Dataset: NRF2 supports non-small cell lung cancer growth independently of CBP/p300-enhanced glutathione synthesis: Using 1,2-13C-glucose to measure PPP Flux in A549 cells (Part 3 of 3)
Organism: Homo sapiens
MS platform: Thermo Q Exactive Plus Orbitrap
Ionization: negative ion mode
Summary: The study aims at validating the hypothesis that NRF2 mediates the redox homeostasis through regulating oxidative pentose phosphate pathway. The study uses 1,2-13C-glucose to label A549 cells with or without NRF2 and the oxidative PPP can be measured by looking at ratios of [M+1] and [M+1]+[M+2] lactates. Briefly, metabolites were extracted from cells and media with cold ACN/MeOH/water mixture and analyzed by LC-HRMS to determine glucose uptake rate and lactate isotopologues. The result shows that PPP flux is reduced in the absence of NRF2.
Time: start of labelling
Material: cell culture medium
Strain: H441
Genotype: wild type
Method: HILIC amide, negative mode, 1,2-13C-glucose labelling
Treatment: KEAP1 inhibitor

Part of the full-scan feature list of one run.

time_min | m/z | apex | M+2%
1.01 | 119.975 | 9.7e4 | -
1.01 | 339.200 | 8.2e4 | -
1.02 | 299.259 | 1.8e6 | -
1.02 | 226.061 | 8.1e5 | -
1.02 | 326.139 | 1.4e5 | -
1.02 | 128.045 | 7.4e4 | -
1.02 | 138.018 | 8.8e5 | -
1.02 | 211.046 | 7.0e5 | -
1.02 | 505.135 | 1.3e5 | -
1.02 | 200.173 | 1.1e5 | -
1.02 | 449.312 | 1.1e5 | -
1.02 | 113.060 | 7.3e4 | -
1.03 | 149.008 | 8.8e5 | -
1.03 | 243.036 | 3.2e5 | -
1.03 | 116.933 | 2.1e5 | -
1.03 | 162.055 | 1.7e5 | -
1.03 | 304.035 | 1.2e5 | -
1.03 | 439.999 | 1.1e5 | -
1.03 | 127.050 | 1.1e5 | -
1.03 | 130.956 | 9.5e4 | -
1.03 | 118.932 | 7.0e4 | -
1.03 | 269.212 | 1.1e6 | -
1.03 | 263.165 | 6.4e5 | -
1.03 | 301.060 | 2.6e5 | -
1.03 | 287.044 | 2.0e5 | -
1.03 | 253.123 | 1.9e5 | -
1.03 | 277.015 | 1.5e5 | -
1.03 | 408.224 | 1.2e5 | -
1.03 | 150.008 | 1.1e5 | -
1.03 | 227.004 | 8.6e4 | -
1.03 | 381.205 | 7.9e4 | -
1.03 | 341.161 | 7.5e4 | -
1.03 | 187.060 | 7.3e4 | -
1.03 | 180.037 | 7.1e4 | -
1.04 | 121.028 | 1.4e6 | -
1.04 | 242.037 | 3.6e5 | -
1.04 | 255.196 | 1.4e5 | -
1.04 | 286.912 | 9.4e4 | -
1.04 | 82.953 | 1.0e6 | -
1.04 | 380.033 | 8.3e5 | 18
1.04 | 115.075 | 7.9e5 | -
1.04 | 447.134 | 7.5e5 | -
1.04 | 96.959 | 7.4e5 | -
1.04 | 315.229 | 4.7e5 | -
1.04 | 84.950 | 4.1e5 | -
1.04 | 144.044 | 3.5e5 | -
1.04 | 248.080 | 1.7e5 | -
1.04 | 136.015 | 1.3e5 | -
1.04 | 318.203 | 1.3e5 | -
1.04 | 255.087 | 7.6e4 | -
1.05 | 135.970 | 9.9e5 | -
1.05 | 337.906 | 5.9e5 | -
1.05 | 135.044 | 4.7e5 | -
1.05 | 353.014 | 3.3e5 | -
1.05 | 159.065 | 3.3e5 | -
1.05 | 185.154 | 3.0e5 | -
1.05 | 253.144 | 2.5e5 | -
1.05 | 167.931 | 2.2e5 | -
1.05 | 213.055 | 2.1e5 | -
1.05 | 405.249 | 2.0e5 | -
1.05 | 150.001 | 1.9e5 | -
1.05 | 301.213 | 1.5e5 | -
1.05 | 355.010 | 1.4e5 | -
1.05 | 62.003 | 1.0e5 | -
1.05 | 99.019 | 8.5e4 | -
1.05 | 121.028 | 1.5e6 | -
1.05 | 151.039 | 8.6e5 | -
1.05 | 248.984 | 7.0e5 | -
1.05 | 356.172 | 4.3e5 | -
1.05 | 313.181 | 3.2e5 | -
1.05 | 209.968 | 2.0e5 | -
1.05 | 193.086 | 1.0e5 | -
1.05 | 329.152 | 9.4e4 | -
1.05 | 456.031 | 9.3e4 | -
1.05 | 180.033 | 7.4e4 | -
1.06 | 249.097 | 4.0e5 | -
1.06 | 210.931 | 1.8e5 | -
1.06 | 257.175 | 1.7e5 | -
1.06 | 532.028 | 1.0e5 | -
1.06 | 384.179 | 9.7e4 | -
1.06 | 236.105 | 1.8e5 | -
1.06 | 221.154 | 1.2e5 | -
1.06 | 171.138 | 4.9e5 | -
1.06 | 208.934 | 4.2e5 | -
1.06 | 347.199 | 2.9e5 | -
1.06 | 227.165 | 1.7e5 | -
1.06 | 154.946 | 1.7e5 | -
1.06 | 241.181 | 1.7e5 | -
1.06 | 195.905 | 1.6e5 | -
1.06 | 404.015 | 9.0e4 | -
1.06 | 72.992 | 8.7e4 | -
1.07 | 119.034 | 1.6e6 | -
1.07 | 248.846 | 5.3e5 | -
1.07 | 383.176 | 3.0e5 | -
1.07 | 180.102 | 2.5e5 | -
1.07 | 311.223 | 2.1e5 | -
1.07 | 197.154 | 1.0e5 | -
1.07 | 441.301 | 8.9e4 | -
1.07 | 305.010 | 8.6e4 | -
1.07 | 449.150 | 8.3e4 | -
1.07 | 110.023 | 8.2e4 | -
1.07 | 271.228 | 6.4e5 | -
1.07 | 169.876 | 2.4e5 | -
1.07 | 446.172 | 2.3e5 | -
1.07 | 385.173 | 1.7e5 | -
1.07 | 164.034 | 1.1e5 | -
1.07 | 173.957 | 1.0e5 | -
1.07 | 246.135 | 7.2e4 | -
1.08 | 135.970 | 1.1e6 | -
1.08 | 119.946 | 2.2e5 | -
1.08 | 313.931 | 1.4e5 | -
1.08 | 272.883 | 1.0e5 | -
1.08 | 119.034 | 1.6e6 | -
1.08 | 267.160 | 1.5e5 | -
1.08 | 126.055 | 7.4e4 | -
1.09 | 248.994 | 1.6e5 | -
1.09 | 463.291 | 1.1e5 | -
1.09 | 162.939 | 1.4e5 | -
1.09 | 267.038 | 8.9e4 | -
1.09 | 297.957 | 7.0e4 | -
1.10 | 182.045 | 1.5e5 | -
1.10 | 283.191 | 8.2e4 | -
1.10 | 119.034 | 1.5e6 | -
1.10 | 315.196 | 2.5e5 | -
1.10 | 110.974 | 1.5e5 | -
1.10 | 115.919 | 1.4e5 | -
1.10 | 415.234 | 1.3e5 | -
1.10 | 221.081 | 1.0e5 | -
1.10 | 394.844 | 7.0e4 | -
1.11 | 194.855 | 3.1e5 | -
1.11 | 562.874 | 1.6e5 | -
1.11 | 135.894 | 1.3e5 | -
1.11 | 348.869 | 1.2e5 | -
1.11 | 365.980 | 1.2e5 | -
1.11 | 307.155 | 1.1e5 | -
1.11 | 313.238 | 1.1e5 | -
1.11 | 62.984 | 9.3e4 | -
1.11 | 478.229 | 8.4e4 | -
1.11 | 222.952 | 7.6e4 | -
1.11 | 243.899 | 7.0e5 | -
1.11 | 314.995 | 1.2e5 | -
1.11 | 606.851 | 9.0e4 | -
1.11 | 159.918 | 8.9e4 | -
1.12 | 161.913 | 1.5e6 | -
1.12 | 223.872 | 4.0e5 | -
1.12 | 196.852 | 3.2e5 | -
1.12 | 245.894 | 3.1e5 | -
1.12 | 199.144 | 1.9e5 | -
1.12 | 250.892 | 1.1e5 | -
1.12 | 213.882 | 1.0e5 | -
1.12 | 159.886 | 9.1e4 | -
1.12 | 132.995 | 7.6e4 | -
1.12 | 259.166 | 5.6e5 | -
1.12 | 240.902 | 3.6e5 | -
1.12 | 287.197 | 1.5e5 | -
1.12 | 243.196 | 9.3e4 | -
1.12 | 136.862 | 8.6e4 | -
1.12 | 323.961 | 8.2e4 | -
1.13 | 353.049 | 7.4e5 | -
1.13 | 221.874 | 5.1e5 | -
1.13 | 129.990 | 3.5e5 | -
1.13 | 136.890 | 3.1e5 | -
1.13 | 162.913 | 1.8e5 | -
1.13 | 200.129 | 1.5e5 | -
1.13 | 245.150 | 1.2e5 | -
1.13 | 227.930 | 8.1e4 | -
1.13 | 195.065 | 7.8e4 | -
1.13 | 401.899 | 7.3e4 | -
1.13 | 315.254 | 6.5e5 | -
1.13 | 401.088 | 4.3e5 | -
1.13 | 560.876 | 3.0e5 | -
1.13 | 231.943 | 1.5e5 | -
1.13 | 155.107 | 1.3e5 | -
1.13 | 464.083 | 1.1e5 | -
1.13 | 604.851 | 8.7e4 | -
1.13 | 316.921 | 7.1e4 | -
1.13 | 116.933 | 2.1e5 | -
1.13 | 169.086 | 1.6e5 | -
1.13 | 63.991 | 1.6e5 | -
1.13 | 148.969 | 1.5e5 | -
1.13 | 378.250 | 1.4e5 | -
1.13 | 219.977 | 9.1e4 | -
1.13 | 180.839 | 7.6e4 | -
1.14 | 253.144 | 2.0e5 | -
1.14 | 277.111 | 7.5e4 | -
1.14 | 458.010 | 3.3e5 | 18
1.14 | 132.867 | 2.8e5 | -
1.14 | 213.149 | 2.0e5 | -
1.14 | 134.864 | 1.5e5 | -
1.14 | 302.985 | 1.1e5 | -
1.14 | 198.850 | 1.1e5 | -
1.14 | 329.099 | 9.5e4 | -
1.14 | 147.962 | 8.8e4 | -
1.14 | 289.024 | 8.1e4 | -
1.14 | 165.128 | 7.3e4 | -
1.14 | 197.852 | 7.1e4 | -
1.15 | 306.014 | 1.2e6 | -
1.15 | 143.107 | 8.0e5 | -
1.15 | 248.846 | 5.4e5 | -
1.15 | 226.006 | 3.5e5 | -
